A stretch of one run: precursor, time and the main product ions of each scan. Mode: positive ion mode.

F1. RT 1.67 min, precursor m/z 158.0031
158.0037   0.01
143.0138   0.01
129.9792   0.01
125.0027   1.00
111.9684   0.01
106.9921   0.26
102.0914   0.02
97.0077   0.42
78.9971   0.16
63.0024   0.01

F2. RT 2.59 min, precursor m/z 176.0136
176.0133   0.17
158.0028   0.13
152.9967   0.01
148.0184   0.02
143.0134   0.01
125.0025   1.00
120.0234   0.01
106.9919   0.24
97.0076   0.33
78.9970   0.08

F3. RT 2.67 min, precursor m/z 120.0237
120.0235   1.00
103.0541   0.02
102.0214   0.01
102.0131   0.02
101.9515   0.01
97.0075   0.74
93.0698   0.01
78.9969   0.17
74.0599   0.06
60.9866   0.08
56.0496   0.03

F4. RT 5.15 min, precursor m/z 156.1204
133.1041   0.23
128.0887   0.02
123.0834   0.06
121.0676   0.02
105.0728   1.00
93.0365   0.09
87.0622   0.02
81.0001   0.02
77.0415   0.23
75.0260   0.02
62.9897   0.03
59.0312   0.03

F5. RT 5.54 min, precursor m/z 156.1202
151.1149   0.01
133.1040   0.24
128.0888   0.01
123.0833   0.06
121.0676   0.02
105.0728   1.00
93.0365   0.10
87.0622   0.02
81.0000   0.02
77.0415   0.23
75.0259   0.02
62.9897   0.03
61.0105   0.01
59.0312   0.03
58.0652   0.01

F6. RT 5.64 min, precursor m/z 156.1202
133.1041   0.24
128.0887   0.02
123.0833   0.05
121.0678   0.03
105.0729   1.00
93.0365   0.10
87.0623   0.02
81.0001   0.01
77.0416   0.23
75.0259   0.02
62.9897   0.03
61.0105   0.01
59.0312   0.03
58.0653   0.01

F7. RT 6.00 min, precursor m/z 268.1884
268.1887   1.00
250.1774   0.51
150.0542   0.06
144.8251   0.06
94.0360   0.06

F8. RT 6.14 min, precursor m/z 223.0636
223.0630   1.00
209.0111   0.29
207.0308   0.25
188.8591   0.18
158.9720   0.40
149.0234   0.25
130.9769   0.21
112.9666   0.22
96.9721   0.25
95.0855   0.45
81.0697   0.31
81.0334   0.19
73.0466   0.20
73.0284   0.17
69.0700   0.23
67.0545   0.18
57.0701   0.18
55.9456   0.20

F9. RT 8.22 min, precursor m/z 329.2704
329.2701   0.51
305.2324   0.14
282.9005   0.07
264.8920   0.14
236.8952   0.10
118.9674   0.05
118.0757   0.10
118.0736   0.10
117.0729   0.39
116.0527   0.04
111.0476   0.04
98.9840   0.10
94.0412   0.06
94.0355   0.23
93.0367   1.00
76.0295   0.06
76.0256   0.12
75.0260   0.41

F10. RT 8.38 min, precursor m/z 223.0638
223.0637   1.00
209.0118   0.24
207.0319   0.17
158.9728   0.73
149.0235   0.30
146.0151   0.11
135.9562   0.14
130.9777   0.21
112.9666   0.33
96.9718   0.19
91.0574   0.18
73.0468   0.11
73.0283   0.11
73.0132   0.13
72.9080   0.10
55.9456   0.10

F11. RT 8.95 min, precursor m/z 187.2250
187.2249   0.60
163.9650   0.15
141.9830   0.08
137.9855   0.05
135.9698   0.08
134.9621   0.31
131.1627   0.05
130.1590   0.04
122.9642   0.09
119.9751   1.00
118.9673   0.81
117.9593   0.14
116.9516   0.19
104.9518   0.04
77.9407   0.06
76.9330   0.04
60.9382   0.09
59.9304   0.04

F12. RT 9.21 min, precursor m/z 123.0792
123.0789   0.12
95.0491   0.02
82.0524   1.00
81.0446   0.03
54.0341   0.02

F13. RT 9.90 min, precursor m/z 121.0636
121.0635   0.64
106.0399   0.04
95.0604   0.01
94.0652   0.02
94.0529   0.02
94.0476   0.01
93.0696   0.01
93.0448   0.02
81.0447   1.00
80.0494   0.02
80.0369   0.05
80.0326   0.01
80.0242   0.02
79.0291   0.01
54.0340   0.02
53.0388   0.01
53.0262   0.01
52.0185   0.01

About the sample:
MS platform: Q Exactive
This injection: run type: blank
Data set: P aeruginosa specialized metabolome
Tags: cystic fibrosis, pseudomonas
